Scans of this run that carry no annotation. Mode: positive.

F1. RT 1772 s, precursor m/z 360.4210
314.8737:197 320.2502:380 343.1310:999

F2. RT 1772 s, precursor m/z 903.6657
221.1591:512 265.2577:349 309.2757:557 311.2699:126 313.3359:979 353.3359:555 357.3990:999 397.3163:446 399.3004:146 441.4402:333 485.4291:272 489.2603:171 529.3660:235 551.4913:159 573.3165:241 595.6956:133 617.3831:167 621.4839:184 661.5063:152 679.4581:947 680.4996:179 753.5513:129 771.6312:176 815.6872:702 816.7252:187 859.7056:639 860.5330:165 885.1645:258

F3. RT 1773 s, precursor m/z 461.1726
133.1688:61 177.1343:47 199.1980:60 207.7807:61 221.2790:130 229.7813:78 243.2870:123 265.3052:51 287.1812:50 309.2230:34 313.3717:73 319.9299:71 340.4154:999 348.7279:327 357.3751:51 363.8724:62 451.9008:34

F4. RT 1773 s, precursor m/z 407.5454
360.3748:999 361.4474:303

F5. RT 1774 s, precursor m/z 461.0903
177.2052:181 199.1203:189 207.7971:180 221.2344:384 243.3060:400 249.1423:91 251.7735:258 265.1653:157 309.3723:96 319.7172:100 325.1696:157 348.9632:999 357.2322:175 364.0206:191 375.2456:107 380.3682:107 392.9893:312 396.9530:118 415.1856:558 424.9959:988 426.1031:138 441.2654:188 442.3917:129 443.0504:770 444.2587:103 452.3482:864 453.1817:478 459.3754:251

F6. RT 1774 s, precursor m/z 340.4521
80.0990:37 155.0314:75 177.2209:377 199.1573:664 199.8793:157 221.2285:999 222.2456:32 243.1672:618 243.8536:236 245.1517:33 265.2754:142 287.2864:74 287.9963:55 296.8806:44 318.2516:158

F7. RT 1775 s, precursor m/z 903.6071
221.1554:349 265.2298:480 309.2028:741 313.3804:592 353.2927:294 357.3856:867 358.4315:176 397.3976:255 441.4543:354 485.4064:364 529.3786:263 551.5521:253 573.3419:193 591.5822:255 595.5174:209 621.5237:176 679.5790:999 680.6218:195 683.6481:259 709.2553:156 727.6027:146 797.6171:148 815.6638:312 816.7571:250 859.6042:567 860.7542:200 883.5822:263 885.6091:200

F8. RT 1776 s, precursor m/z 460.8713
133.1267:71 177.1710:55 199.1091:81 207.8043:72 243.1181:118 243.7722:35 251.7842:110 265.2672:95 287.2200:33 295.9150:47 318.1554:35 319.7737:57 340.2506:999 340.9252:366 341.9965:106 348.9367:468 357.3322:80 363.7212:69 416.7975:34 439.2241:44 452.4378:417

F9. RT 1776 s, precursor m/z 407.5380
360.3746:999 361.3661:304 362.3984:39

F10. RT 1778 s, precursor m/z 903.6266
221.2377:353 265.3321:513 309.3587:512 311.3611:189 353.2974:401 357.3007:999 358.3485:159 397.3523:387 399.2402:151 441.3734:474 485.3809:521 529.3819:288 573.5033:242 591.3713:162 639.4619:185 679.4680:856 680.5069:233 727.6468:214 771.6456:236 797.6092:154 798.4766:156 815.5253:583 816.5140:175 859.6914:631 860.7341:173 883.6197:165 884.7165:160 885.6473:181

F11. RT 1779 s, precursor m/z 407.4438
360.4069:999

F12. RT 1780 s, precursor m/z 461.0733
133.1363:58 177.1922:53 229.7351:44 243.1878:97 287.2730:33 309.3470:36 313.2557:56 319.9385:75 340.3795:999 348.8032:277 357.2525:68 363.9249:80 439.1291:35 452.4433:422

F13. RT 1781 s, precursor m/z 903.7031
221.2332:291 265.1813:347 267.3035:171 309.2507:832 353.3043:704 357.3141:999 397.2832:550 441.3936:458 485.5131:255 529.3919:263 533.3094:169 547.5749:158 551.2763:151 595.6034:133 617.4351:189 665.4160:195 679.5042:984 680.6121:181 709.4668:125 727.3523:160 771.5734:213 797.3953:311 815.6053:613 816.5780:136 859.6741:512 883.7292:297 884.6374:130 885.6100:164

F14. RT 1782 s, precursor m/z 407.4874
360.4010:999 361.3910:258

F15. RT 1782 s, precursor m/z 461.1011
177.1985:49 199.2561:60 221.1433:85 229.7952:73 243.2987:124 251.8923:72 265.1982:73 273.7365:34 287.2252:33 296.0301:44 309.2135:41 319.7664:48 340.4167:999 348.9254:349 357.3083:59 363.9042:95 415.4092:36 439.0067:32 451.2641:37 452.3175:332 453.0960:111

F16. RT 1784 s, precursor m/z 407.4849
360.4207:999

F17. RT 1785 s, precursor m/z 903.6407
221.2012:269 265.1811:313 309.2679:582 353.2377:250 355.2803:183 356.7700:196 357.4333:795 397.3311:520 399.3707:156 441.3220:292 485.4488:190 529.2855:179 551.6309:256 573.2990:176 595.6581:162 621.5513:155 661.4179:167 679.5123:999 727.4807:110 753.4542:134 771.7700:128 797.4230:144 815.7345:383 859.7253:586 860.9524:164 883.4221:257 884.6396:125 885.5960:226

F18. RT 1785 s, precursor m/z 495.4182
117.1358:71 133.0590:475 177.1509:299 213.2213:82 221.1844:219 239.2616:50 257.2261:397 265.2885:119 283.2923:65 301.1698:556 302.2687:94 309.3282:120 327.1955:999 328.3347:149 356.9648:188 407.4453:279 451.4180:138

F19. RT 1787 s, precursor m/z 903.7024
221.2161:290 265.2662:514 353.2786:557 357.1974:999 397.3729:559 399.1584:208 441.3003:605 485.2715:426 551.4584:265 573.4844:254 577.5176:185 595.4295:270 617.5353:237 639.6329:200 661.3833:205 665.2188:308 679.4019:992 680.5679:295 727.7427:231 815.5775:537 816.6697:184 841.4446:174 859.7086:824 860.7141:228 883.6727:452 884.8411:211 885.7202:188 901.7282:266

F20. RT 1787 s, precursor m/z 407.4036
360.4309:999 361.4196:245 362.4044:31

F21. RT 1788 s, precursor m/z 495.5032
133.1554:460 177.1442:309 213.1698:67 221.1713:234 239.2493:34 257.3093:375 258.2646:42 265.1817:101 283.3130:53 301.2489:679 309.2410:120 327.2583:999 328.2729:142 356.9936:165 407.3681:255 408.4859:74 451.4397:159

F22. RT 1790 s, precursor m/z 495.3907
177.1907:316 213.1932:46 221.2144:198 239.2236:52 257.3038:340 258.2934:44 265.2515:106 283.3250:49 301.2711:594 302.3533:81 309.2616:90 327.2584:999 357.1405:184 363.3197:37 407.3614:260 408.4185:52 451.4697:137

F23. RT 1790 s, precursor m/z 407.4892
360.3524:999 362.4404:37

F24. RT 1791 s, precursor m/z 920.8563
265.2333:39 309.3608:41 313.2667:60 353.3199:51 357.2165:65 397.2795:40 441.2989:39 679.5163:60 819.7921:218 820.8080:90 821.7724:87 851.8929:104 852.8351:49 859.7444:31 883.5839:94 884.7136:36 900.8200:52 901.7191:151 903.1348:245 903.7869:999 904.6476:443 905.7288:95 918.7067:84

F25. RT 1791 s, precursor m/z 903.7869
221.2076:156 265.2369:311 267.2711:224 309.2704:416 313.2619:323 353.2516:286 355.3386:231 357.2942:999 397.4282:263 401.2277:136 485.4409:246 489.5735:195 573.3554:137 595.3961:276 639.5534:199 661.4027:185 679.4024:986 684.5512:143 727.7258:206 771.5861:142 797.6663:169 815.4080:294 816.1348:139 816.7884:198 859.0866:158 859.8403:673 883.6426:615 884.7398:162

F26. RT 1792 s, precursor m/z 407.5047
149.1884:31 179.1898:35 198.2448:56 207.2255:59 221.0842:42 222.2215:211 229.2734:100 239.2075:100 246.8796:35 271.0200:147 273.1290:102 307.3702:41 308.1526:40 318.2943:38 319.7736:124 335.3721:78 339.3606:34 363.2761:62 387.1417:68 389.0614:806 390.2685:89 391.3045:357 405.7770:999

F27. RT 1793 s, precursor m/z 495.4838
117.1249:78 133.1280:420 177.1302:282 213.0581:83 221.1975:205 222.2772:36 239.1628:52 257.3197:289 258.3058:47 265.1613:104 283.2903:52 301.2462:631 302.2158:110 309.2080:130 327.2578:999 328.2764:145 357.0614:175 407.3973:231 408.4757:51 451.3655:171 452.3165:37

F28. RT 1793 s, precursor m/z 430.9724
227.0328:247 294.9626:246 362.8994:999 363.9102:61 383.3248:38 384.2672:39 412.2032:84 413.3174:63

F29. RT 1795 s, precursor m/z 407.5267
360.3443:999 361.4090:237 362.4493:36

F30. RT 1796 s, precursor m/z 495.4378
133.1101:477 177.1061:299 213.2604:82 221.2130:216 239.2293:47 257.2205:358 258.3229:50 265.2659:123 301.2092:544 302.3721:93 309.2288:113 327.2680:999 328.3719:120 357.1440:217 407.3984:215 408.3802:45 425.1688:32 451.4499:125 452.5405:34 477.2934:32

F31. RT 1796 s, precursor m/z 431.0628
226.9696:268 295.0092:255 362.9736:999 363.9695:51 366.3892:34 383.3634:34 384.4621:46 412.2040:89 413.2419:66

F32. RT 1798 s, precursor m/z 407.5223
360.4157:999 361.3741:234 362.4301:30

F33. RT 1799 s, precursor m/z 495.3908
133.1538:454 177.1052:308 213.1256:70 221.1928:227 239.2274:47 257.2548:329 265.2612:122 283.2228:42 301.2495:538 302.3157:91 309.2795:115 327.2636:999 328.2923:122 357.0732:262 358.1263:31 363.3113:36 407.3449:202 408.4427:49 451.4584:163 452.4661:31

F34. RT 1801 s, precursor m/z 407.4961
361.4285:999 362.3915:145 389.1614:42 391.2618:33

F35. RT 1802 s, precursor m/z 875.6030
177.0233:148 221.2028:347 265.2671:565 285.3441:656 286.3400:226 309.2007:682 329.2072:794 353.3374:536 373.1058:135 397.3951:933 441.2856:248 485.4313:517 529.4201:240 549.0471:197 567.7339:172 573.5284:200 593.6592:230 611.5274:274 617.5701:170 655.6321:153 679.4788:999 681.5883:174 699.6833:135 743.5361:291 769.5107:216 787.5367:702 831.5248:513 857.5854:153

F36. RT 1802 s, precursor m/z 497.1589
177.2078:131 199.2119:77 207.8517:84 221.2239:353 251.7263:141 265.1161:97 265.8333:49 273.8281:117 295.7050:35 297.3047:50 309.3793:56 333.7522:46 341.4039:55 353.2748:54 355.9545:221 362.2097:999 362.9928:326 370.7623:559 371.4464:237 377.8446:86 385.3810:131 397.3992:34 399.9126:68 453.1442:85 459.1601:59 474.8483:76 475.5811:32 476.4004:93

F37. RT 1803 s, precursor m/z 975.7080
221.2645:452 265.1778:264 309.2575:631 341.2141:751 353.2779:553 385.2234:999 386.3052:422 397.2747:483 441.4626:384 473.1910:245 485.4586:504 529.4280:389 573.4952:232 617.4756:260 649.4344:187 667.7159:161 693.4566:165 711.5345:151 723.4961:899 755.7451:256 781.2918:223 825.6462:191 843.8377:223 869.5992:208 887.7263:771 931.7471:948 932.7540:223 973.9299:159

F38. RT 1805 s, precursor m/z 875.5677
177.2276:150 221.1523:432 265.2534:568 285.3515:870 309.3276:833 329.2446:873 353.2435:466 397.3247:561 441.3569:702 485.3775:318 504.9785:149 523.5500:173 529.2986:389 549.4540:155 573.3894:378 591.5309:270 593.4348:207 611.5597:310 617.5428:146 655.4606:176 679.4258:999 680.6545:147 743.8303:159 787.4741:712 788.4628:232 831.6948:735 832.6068:166 857.7542:200

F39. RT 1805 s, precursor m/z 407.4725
360.3405:999 361.4227:235 362.4480:39

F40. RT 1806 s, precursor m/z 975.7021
221.1957:431 265.3264:396 309.2267:592 341.4058:999 353.2844:382 385.3453:907 386.4291:256 397.2635:385 441.1727:434 485.4125:476 529.4352:320 573.4549:235 617.4028:205 623.3965:214 635.4802:214 649.5412:156 661.2123:170 667.6611:227 711.5704:208 723.6060:710 724.5856:205 737.5610:163 781.7276:187 843.5458:196 869.5476:151 887.7059:845 931.7274:545 932.3672:246

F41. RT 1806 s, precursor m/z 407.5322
155.1837:59 227.0573:110 229.2803:96 235.1205:49 261.0294:61 271.0013:68 273.1381:118 305.2841:69 339.3424:52 345.2231:47 349.3598:51 354.4126:85 371.2380:43 386.9479:76 389.1430:999 390.3660:133 391.4019:263 393.4502:95 399.7788:47 401.0169:115

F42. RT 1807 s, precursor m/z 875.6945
177.1452:326 219.1961:196 221.1994:433 267.1817:154 285.3434:675 309.3529:905 329.2489:923 353.3481:589 397.4276:474 441.3772:527 485.3878:410 529.3978:486 549.2028:171 567.5208:196 573.4242:370 593.4439:154 611.5461:320 617.5232:237 635.5979:220 655.5364:272 679.4348:999 680.5433:154 681.4346:189 699.6304:189 787.6412:393 788.7376:251 831.5908:890 832.6877:443

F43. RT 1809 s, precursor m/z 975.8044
221.1388:296 265.1487:287 297.1838:134 309.2192:426 311.3411:177 341.2786:448 353.3811:449 385.3666:999 386.3712:209 397.2667:490 441.2852:341 485.3546:378 529.3681:162 573.5189:277 617.3702:147 649.4910:144 661.5063:186 662.6295:148 667.3926:199 693.4068:188 723.3958:478 799.6558:186 843.7543:254 869.7478:136 887.7530:362 931.6175:610 932.7546:156 957.7119:171

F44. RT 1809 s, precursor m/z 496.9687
133.1492:165 177.0954:135 221.0975:291 221.8976:79 229.8167:240 243.2330:153 265.2379:202 273.8076:126 287.1418:37 309.2369:55 317.9813:37 333.9865:103 340.7828:58 353.2178:56 355.7854:207 363.3370:90 370.9478:999 372.0064:42 377.9368:105 385.3235:178 386.3974:52 399.7499:47 444.2045:40 452.8391:54 459.3379:65 475.1005:99 476.4343:87 488.5038:304

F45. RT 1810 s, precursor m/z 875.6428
221.2309:303 265.2613:615 285.3084:794 309.2418:573 310.3645:165 329.2450:894 330.2754:161 353.3436:518 373.4475:136 397.3033:627 441.4733:489 485.4785:738 529.3033:404 567.5478:130 573.4156:337 591.5195:139 593.4047:157 611.4573:134 617.4686:178 679.5210:999 680.6514:205 743.7008:276 787.6307:517 788.6716:219 831.6765:687 832.6509:303 858.0336:131 873.9009:145

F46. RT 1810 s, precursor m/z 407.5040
361.4196:999 362.3674:151 363.2496:33 389.2647:79 391.4330:34

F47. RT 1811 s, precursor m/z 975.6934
221.1669:245 265.2291:419 267.2339:126 309.3508:609 341.3125:681 353.4171:386 385.3171:999 397.3669:517 441.3373:517 485.3575:337 529.2065:297 561.2685:132 573.2236:128 617.5451:135 667.6526:141 711.6111:176 723.5148:811 724.5062:129 755.6241:233 799.7010:138 825.5097:210 843.8224:190 869.7659:200 887.5423:787 888.7509:184 931.7026:564 932.6941:291 957.5515:201

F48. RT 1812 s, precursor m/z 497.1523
133.0825:92 177.2290:97 199.2314:82 207.7624:87 221.2186:248 243.2770:113 251.7601:101 265.1651:98 273.7728:147 295.7100:43 309.2896:44 317.9339:49 333.9840:72 341.2004:132 353.2066:54 355.9483:236 362.2356:999 362.8821:398 370.7658:586 371.4402:262 377.9427:85 385.2605:126 399.9303:57 453.1653:72 459.3326:52 475.1095:67 476.3327:65 488.5295:268

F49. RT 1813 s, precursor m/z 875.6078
177.2110:242 221.2549:357 222.9317:151 265.2541:443 285.3154:659 309.2884:563 329.3013:999 330.3992:156 353.2675:483 355.4012:145 397.4114:407 441.2757:267 485.4717:334 505.4573:146 523.6199:188 529.4437:321 549.1796:271 593.3353:233 617.2617:246 661.5676:165 679.5678:795 680.6489:165 725.3127:131 743.5169:133 787.5880:716 788.6219:184 831.4860:602 832.6371:189

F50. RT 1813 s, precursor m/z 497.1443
133.0493:158 177.1205:142 199.2000:152 221.2639:439 229.8232:252 243.1177:198 251.8244:187 265.2038:210 273.7506:132 309.2132:75 334.0174:120 341.2377:167 353.2274:104 355.7887:192 360.3638:80 363.4037:146 370.9158:999 371.9890:130 377.9910:110 385.2877:181 430.9568:134 453.2445:81 475.0813:139 476.3320:99 479.4498:139 481.4516:182 488.4088:275 489.1599:106

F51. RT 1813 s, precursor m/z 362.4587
89.0858:302 133.1368:633 151.1703:35 177.1490:780 178.2117:35 199.1104:999 199.8378:135 222.1597:42 226.9946:230 243.2463:835 309.3156:32 340.2610:213 341.0001:60

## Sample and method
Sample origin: Halalkaliarchaeum desulfuricum
Acquired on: LTQ XL
Sample: material: archaeal biomass lipid extract; setting: hypersaline lake isolate
Data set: Lipidome of archaea From Hypersaline Lakes2
Accession: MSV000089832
